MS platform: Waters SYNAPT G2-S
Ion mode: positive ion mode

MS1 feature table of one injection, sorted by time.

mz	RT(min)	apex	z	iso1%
582.6207	8.92	5.8e2	-	-
516.6981	8.92	5.2e2	-	-
566.7079	8.92	5.1e2	-	-
772.5432	8.92	5.0e2	-	-
664.5415	8.92	4.7e2	-	-
756.5598	8.92	4.7e2	-	-
346.3123	8.92	4.0e2	-	-
356.7766	8.92	4.0e2	-	-
804.6653	8.92	3.8e2	-	-
660.5668	8.92	3.7e2	-	-
816.5634	8.92	3.7e2	-	-
174.1604	8.92	3.5e2	-	-
764.5031	8.92	3.0e2	-	-
277.1033	9.00	1.3e3	-	-
574.6362	9.00	9.0e2	-	-
528.6286	9.00	8.0e2	-	-
453.2076	9.00	6.4e2	-	-
628.5767	9.00	6.0e2	-	-
438.7227	9.00	5.9e2	-	-
692.5784	9.00	4.9e2	-	-
584.6176	9.00	4.5e2	-	-
826.4976	9.00	4.0e2	-	-
594.5980	9.00	3.0e2	-	-
375.2131	9.06	1.3e3	-	-
289.1406	9.06	9.6e2	-	-
611.1878	9.06	8.8e2	-	-
492.6897	9.06	7.1e2	-	-
204.1231	9.06	6.5e2	-	-
576.6376	9.06	6.0e2	-	-
162.8998	9.06	4.8e2	-	-
830.4789	9.06	4.2e2	-	-
224.1278	9.14	1.4e3	-	-
365.1569	9.14	1.2e3	-	-
344.2056	9.14	1.1e3	-	-
439.1910	9.14	7.3e2	-	-
800.2411	9.14	6.4e2	-	-
515.5366	9.14	4.4e2	-	-
199.1804	9.14	4.3e2	-	-
351.1414	9.14	4.1e2	-	-
541.2597	9.14	3.6e2	-	-
253.1912	9.14	2.5e2	-	-
688.1937	9.19	1.1e3	-	-
150.1126	9.19	9.9e2	-	-
166.1077	9.19	8.6e2	-	-
279.6849	9.19	7.8e2	-	-
429.0885	9.19	6.2e2	-	-
125.0713	9.19	5.9e2	-	-
368.4240	9.19	5.0e2	-	-
445.2913	9.19	4.5e2	-	-
187.1440	9.25	1.1e3	-	-
255.1285	9.25	1.1e3	-	-
361.3647	9.25	1.0e3	-	-
347.1809	9.25	8.5e2	-	-
351.0983	9.25	7.5e2	-	-
468.2432	9.25	7.3e2	-	-
550.6240	9.25	5.5e2	-	-
509.3560	9.25	4.7e2	-	-
203.1398	9.25	4.6e2	-	-
527.2457	9.25	4.2e2	-	-
571.2700	9.25	4.0e2	-	-
103.9560	9.25	3.9e2	-	-
209.2000	9.25	3.7e2	-	-
209.1635	9.25	3.4e2	-	-
189.1602	9.33	1.7e3	-	-
178.1074	9.33	1.5e3	-	-
429.2389	9.33	1.3e3	-	-
126.0919	9.33	1.2e3	-	-
457.2691	9.33	8.0e2	-	-
114.0916	9.33	7.4e2	-	-
381.2491	9.33	6.9e2	-	-
763.2245	9.33	6.7e2	-	-
800.2511	9.33	6.2e2	-	-
297.0227	9.33	5.7e2	-	-
371.2238	9.33	4.5e2	-	-
110.0718	9.33	4.3e2	-	-
343.9907	9.33	2.8e2	-	-
286.3092	9.33	2.7e2	-	-
268.2624	9.39	1.3e3	-	-
173.1285	9.39	1.2e3	-	-
375.0964	9.39	9.4e2	-	-
189.1241	9.39	9.0e2	-	-
130.0866	9.39	8.1e2	-	-
721.5033	9.39	7.3e2	-	-
138.0549	9.39	6.6e2	-	-
255.0894	9.39	6.4e2	-	-
168.1015	9.39	5.5e2	-	-
297.0472	9.39	5.3e2	-	-
343.2942	9.39	5.1e2	-	-
138.0915	9.39	5.1e2	-	-
324.3279	9.39	4.6e2	-	-
242.2843	9.39	4.0e2	-	-
459.4731	9.39	3.9e2	-	-
838.2366	9.39	3.3e2	-	-
215.1398	9.39	3.0e2	-	-
340.1943	9.39	2.9e2	-	-
170.0925	9.47	1.4e3	-	-
124.0872	9.47	1.3e3	-	-
307.0434	9.47	8.3e2	-	-
294.2060	9.47	6.7e2	-	-
511.2968	9.47	5.4e2	-	-
